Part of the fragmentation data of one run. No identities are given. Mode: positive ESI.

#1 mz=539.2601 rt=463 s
[539.263,100], [537.249,95], [493.261,20], [509.255,19], [521.255,16], [435.178,13],
[409.238,12], [451.214,11], [421.203,11], [494.266,10], [511.269,10], [523.272,10],
[464.223,9], [408.233,8], [434.251,8], [436.227,7], [537.333,7], [475.248,6],
[450.203,6], [108.056,6], [437.235,6], [508.221,6], [510.252,6], [537.185,6],
[224.131,6], [271.126,6], [419.221,5], [456.745,5]

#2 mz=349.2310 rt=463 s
[349.234,100], [231.148,9], [266.154,9], [111.116,9], [335.302,9], [315.292,8],
[271.936,8], [347.175,8], [249.255,7], [203.151,7], [309.016,6], [282.727,6],
[347.236,5]

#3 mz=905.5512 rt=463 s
[905.558,100], [160.077,9], [213.161,9], [293.169,8], [507.136,8], [903.566,7],
[525.263,7], [577.139,7], [287.135,7], [632.322,7], [129.989,7], [650.711,7],
[158.963,6], [246.113,6], [371.163,6], [575.190,6], [580.462,6], [743.090,6],
[133.086,6], [297.180,6], [556.288,6], [226.951,6], [561.355,6], [382.284,6],
[362.932,6], [831.278,5], [846.728,5], [901.591,5]

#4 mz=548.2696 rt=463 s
[533.256,100], [523.270,46], [463.210,30], [534.257,30], [451.249,22], [461.233,21],
[460.224,20], [548.277,18], [522.225,15], [462.244,14], [505.263,13], [536.237,12],
[506.260,11], [449.231,11], [524.275,11], [465.217,10], [437.276,10], [494.261,9],
[479.273,9], [406.222,8], [436.235,8], [432.201,8], [421.236,8], [461.276,8],
[476.265,8], [448.155,8], [450.223,7], [223.208,7]

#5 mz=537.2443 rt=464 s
[537.251,100], [521.255,21], [509.254,20], [449.190,19], [510.255,17], [481.262,16],
[508.216,16], [435.217,15], [494.225,15], [535.319,13], [152.074,12], [190.076,12],
[520.503,12], [437.227,11], [424.219,11], [493.275,11], [436.222,11], [398.719,10],
[463.241,10], [496.249,10], [149.133,10], [155.108,10], [264.281,10], [407.197,10],
[435.314,10], [479.261,10], [528.653,10], [408.230,9]

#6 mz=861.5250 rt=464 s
[861.535,100], [445.220,23], [859.536,18], [382.923,13], [389.121,11], [780.708,10],
[414.150,10], [332.850,10], [445.538,10], [177.083,9], [199.168,9], [226.956,9],
[196.110,9], [646.853,9], [605.155,9], [792.883,8], [851.431,8], [344.176,8],
[757.323,8], [803.889,8], [221.866,8], [649.219,8], [775.439,8], [859.469,8],
[125.058,8], [177.048,8], [783.507,8], [417.271,7]

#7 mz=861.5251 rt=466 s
[861.531,100], [858.593,16], [859.541,11], [716.333,10], [647.208,10], [551.295,9],
[145.099,8], [513.344,8], [639.242,8], [141.074,8], [211.108,8], [791.774,8],
[535.263,8], [808.002,8], [387.246,7], [634.817,7], [757.175,7], [385.263,7],
[787.222,7], [525.838,7], [547.265,7], [416.210,6], [442.292,6], [681.446,6],
[226.945,6], [302.086,6], [362.934,6], [503.239,6]

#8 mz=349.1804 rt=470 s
[349.184,100], [335.299,6], [293.184,4], [347.220,4], [313.147,4], [347.127,3],
[309.150,3], [288.915,3], [324.151,3], [275.125,3], [171.031,3], [347.251,3],
[207.177,3], [266.144,3], [276.087,3], [188.103,3], [254.178,3], [278.108,3],
[286.184,3], [291.223,3], [317.707,3], [298.341,3], [325.175,2], [297.739,2],
[296.114,2], [107.086,2], [185.890,2], [333.283,2]

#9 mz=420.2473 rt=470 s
[420.250,100], [337.127,12], [337.686,9], [403.186,7], [399.232,6], [308.921,6],
[418.336,6], [417.275,6], [418.279,6], [195.119,6], [292.120,6], [350.890,6],
[369.325,5], [137.093,5], [214.917,5], [352.142,5], [417.234,5], [418.133,5],
[319.167,5], [379.999,5], [417.141,5], [311.227,5], [387.325,4]

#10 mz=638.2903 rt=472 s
[638.297,100], [620.285,72], [621.284,53], [547.256,24], [546.248,17], [226.950,16],
[490.252,14], [465.230,14], [487.215,14], [501.221,14], [466.236,13], [477.294,13],
[622.299,12], [537.261,11], [518.259,10], [520.265,10], [529.236,10], [502.232,9],
[557.264,9], [569.302,8], [491.260,8], [395.241,8], [634.922,8], [634.487,8],
[439.826,8], [635.427,7], [548.264,7], [321.246,7]

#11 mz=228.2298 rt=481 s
[228.232,100], [186.958,16], [143.958,12], [128.083,8], [145.930,8], [184.114,8],
[204.977,7], [197.132,7], [158.962,6], [138.143,6], [148.010,6], [177.117,6],
[111.039,6], [117.934,6], [208.175,6], [143.996,5], [146.084,5], [128.954,5],
[210.223,5]

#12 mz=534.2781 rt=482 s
[534.282,100], [205.121,10], [135.080,2], [245.112,2], [206.125,2], [359.179,2],
[532.362,1], [462.234,1], [350.020,1], [338.125,1], [176.099,1], [360.182,1],
[402.871,1], [497.070,1], [530.636,1], [178.968,1], [184.885,1], [272.083,1],
[432.254,1], [456.243,1], [531.327,1], [199.096,1], [318.811,1], [448.225,1],
[116.071,1], [237.145,1], [330.925,1], [352.855,1]

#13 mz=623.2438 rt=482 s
[623.248,100], [536.245,60], [491.209,44], [537.245,30], [492.209,26], [563.225,17],
[501.241,16], [621.233,15], [477.225,12], [580.251,11], [551.278,10], [609.648,9],
[512.249,8], [565.236,8], [226.963,8], [551.225,8], [166.049,7], [441.255,7],
[446.232,7], [496.245,7], [177.122,7], [329.833,7], [360.882,7], [417.210,7],
[457.562,7], [620.441,7], [419.216,7], [475.227,7]

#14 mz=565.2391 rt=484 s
[565.242,100], [537.249,44], [434.244,22], [547.231,21], [538.255,20], [493.256,19],
[464.228,18], [519.236,18], [494.258,13], [523.262,13], [430.921,13], [417.328,12],
[509.217,12], [433.223,12], [536.232,11], [420.297,11], [521.255,10], [287.114,10],
[332.712,10], [445.181,10], [540.308,10], [493.213,10], [549.273,10], [450.940,9],
[508.194,9], [563.260,9], [312.243,9], [379.782,9]

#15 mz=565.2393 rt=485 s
[565.245,100], [521.257,14], [537.253,12], [477.234,10], [449.235,6], [522.256,6],
[538.248,6], [475.247,5], [501.236,5], [420.234,5], [493.259,5], [478.240,5],
[537.342,4], [495.269,4], [362.917,4], [536.250,4], [548.237,4], [125.912,3],
[497.332,3], [563.326,3], [509.203,3], [518.325,3], [532.311,3], [563.244,3],
[166.100,3], [479.238,3], [519.309,3], [357.913,3]

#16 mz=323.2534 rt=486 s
[323.255,100], [321.240,12], [306.250,11], [293.244,8], [294.274,8], [199.062,7],
[265.270,7], [259.242,7], [266.265,7], [208.965,7], [127.143,6], [141.022,6],
[181.048,6], [235.960,6], [138.832,6], [185.055,6], [305.247,6], [321.143,6],
[321.204,6], [107.963,6], [293.179,5], [112.964,5], [160.112,5], [275.112,5],
[321.104,5]

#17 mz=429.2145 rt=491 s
[429.220,100], [427.299,14], [226.954,10], [427.247,9], [158.971,5], [380.349,5],
[241.882,4], [363.929,4], [118.085,4], [125.132,4], [363.181,4], [427.126,4],
[415.249,4], [195.094,4], [226.201,4], [293.217,4], [123.120,4], [235.878,4],
[388.964,4], [426.236,4], [184.890,3], [266.063,3], [395.257,3], [413.205,3],
[98.061,3], [292.914,3], [327.117,3], [427.374,3]

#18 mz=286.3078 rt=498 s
[286.311,100], [284.298,22], [246.160,9], [254.119,8], [245.124,8], [272.247,8],
[273.207,8], [269.303,7], [134.087,7], [160.127,7], [268.288,7], [209.109,7],
[213.152,7], [226.108,7], [244.060,7], [267.230,7], [221.099,6], [211.206,6],
[231.175,6], [222.183,6], [116.105,5], [220.933,5]

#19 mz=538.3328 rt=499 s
[505.254,100], [498.148,95], [351.148,86], [281.931,84], [536.312,78], [492.293,75],
[129.984,73], [450.940,73], [493.278,70], [286.955,68], [336.933,68], [400.266,68],
[507.498,68], [518.995,68], [490.290,67], [535.399,67], [536.603,67], [398.901,63],
[465.325,63], [469.210,63], [495.744,63], [465.282,62], [171.119,60], [462.292,60],
[305.120,59], [452.306,59], [453.233,59], [461.315,59]

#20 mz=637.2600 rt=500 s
[637.263,100], [536.243,62], [491.209,48], [537.246,29], [492.208,24], [492.258,21],
[226.948,18], [564.229,17], [430.920,12], [433.231,12], [504.223,11], [545.209,11],
[502.226,10], [635.398,10], [503.247,8], [209.111,8], [337.050,8], [493.277,8],
[633.417,8], [477.229,8], [261.135,8], [307.108,8], [221.099,7], [634.448,7],
[330.957,7], [546.232,7], [295.288,7], [117.075,7]

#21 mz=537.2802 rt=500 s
[537.286,100], [492.246,26], [461.269,25], [491.239,25], [462.272,23], [463.266,15],
[505.258,13], [446.241,13], [506.257,13], [433.238,11], [480.481,10], [458.928,10],
[226.961,9], [526.280,9], [434.257,9], [447.245,9], [481.284,9], [168.084,9],
[199.075,9], [235.990,9], [179.106,9], [534.332,8], [449.230,8], [507.780,8],
[463.326,8], [398.905,8], [467.960,8], [507.273,8]

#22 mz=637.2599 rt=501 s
[637.265,100], [536.239,20], [491.208,16], [537.244,12], [563.226,8], [492.209,8],
[226.952,7], [362.936,5], [593.266,4], [493.253,4], [490.243,3], [461.232,3],
[477.224,3], [569.303,3], [493.209,3], [502.234,3], [564.234,3], [127.056,3],
[538.245,3], [565.232,2], [256.132,2], [431.278,2], [480.252,2], [635.248,2],
[271.200,2], [332.008,2], [519.248,2], [294.945,2]

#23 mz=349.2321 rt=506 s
[349.235,100], [289.216,3], [347.256,3], [285.155,2], [240.108,2], [266.147,2],
[303.197,2], [338.140,2], [95.983,2], [187.192,2], [218.175,2], [235.205,2],
[146.893,2], [333.871,2], [241.931,1], [282.958,1], [287.971,1], [347.168,1],
[207.079,1], [307.261,1]

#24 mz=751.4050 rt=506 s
[709.381,100], [711.380,51], [710.377,47], [712.377,12], [749.565,10], [693.349,10],
[472.929,9], [310.196,9], [406.277,9], [398.933,8], [685.911,8], [654.305,8],
[709.196,8], [749.510,8], [293.121,8], [682.090,8], [156.987,8], [216.916,7],
[449.145,7], [565.374,7], [565.332,7], [161.116,7], [382.829,7], [694.357,7],
[544.361,7], [599.342,7], [349.230,7], [490.374,7]

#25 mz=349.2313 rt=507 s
[349.234,100], [347.254,8], [347.169,5], [314.081,4], [228.890,4], [167.118,4],
[212.139,4], [285.269,3], [218.920,3], [275.888,3], [307.213,3], [219.103,3],
[241.047,3], [290.140,3], [347.126,3]

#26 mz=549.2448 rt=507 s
[549.249,100], [521.252,25], [421.237,15], [522.258,13], [475.211,13], [450.231,12],
[420.233,11], [448.199,9], [462.195,8], [533.772,8], [447.192,8], [433.199,8],
[461.192,8], [492.211,7], [477.202,7], [488.283,7], [529.376,7], [547.342,7],
[64.895,7], [96.068,6], [431.241,6], [449.223,6], [480.287,6], [546.394,6],
[366.911,6], [476.251,6], [170.092,6], [186.104,6]

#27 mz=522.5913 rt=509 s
[522.596,100], [503.378,10], [270.313,9], [441.326,9], [236.110,7], [459.394,7],
[327.959,7], [268.302,7], [195.072,7], [271.808,7], [515.389,6], [520.811,6],
[449.369,6], [498.482,6], [516.415,6], [362.199,6], [502.382,6], [213.108,6],
[247.896,6], [195.001,5], [315.197,5], [407.824,5], [519.286,5], [472.761,5]

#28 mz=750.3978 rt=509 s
[709.378,100], [711.378,64], [710.382,26], [750.401,15], [712.379,12], [226.949,11],
[713.389,9], [694.352,9], [524.237,8], [695.331,8], [714.449,8], [356.905,7],
[613.226,7], [189.084,7], [342.955,7], [433.033,7], [457.323,7], [432.813,7],
[546.930,7], [674.466,7], [197.048,6], [379.220,6], [264.922,6], [316.690,6],
[371.159,6], [441.301,6], [683.396,6], [693.347,6]

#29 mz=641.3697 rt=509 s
[639.279,100], [639.402,33], [538.262,24], [566.242,14], [493.268,14], [595.282,14],
[639.499,13], [466.242,13], [548.235,13], [521.258,12], [565.249,11], [565.427,11],
[638.908,10], [539.266,9], [603.345,9], [494.217,9], [465.309,9], [486.249,9],
[362.927,8], [287.162,8], [550.224,8], [221.129,8], [523.229,8], [557.142,8],
[638.363,8], [421.244,7], [451.232,7], [455.351,7]

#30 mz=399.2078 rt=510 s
[399.212,100], [397.239,3], [83.975,2], [135.080,2], [212.922,2], [240.028,2],
[360.365,2], [397.279,2], [344.867,2], [263.120,2], [338.195,2], [199.076,2],
[209.129,2], [298.258,2], [280.189,2], [311.319,2], [358.158,2], [212.103,2],
[327.206,1], [396.132,1], [203.901,1], [157.077,1], [339.302,1], [380.376,1],
[396.719,1], [163.146,1], [265.955,1], [397.335,1]

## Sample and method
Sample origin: Cyanobacteria
MS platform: maXis
Preparation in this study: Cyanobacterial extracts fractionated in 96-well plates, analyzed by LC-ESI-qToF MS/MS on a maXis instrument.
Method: LC-ESI-qToF MS/MS, maXis
Project: Cyanobacteria
Accession: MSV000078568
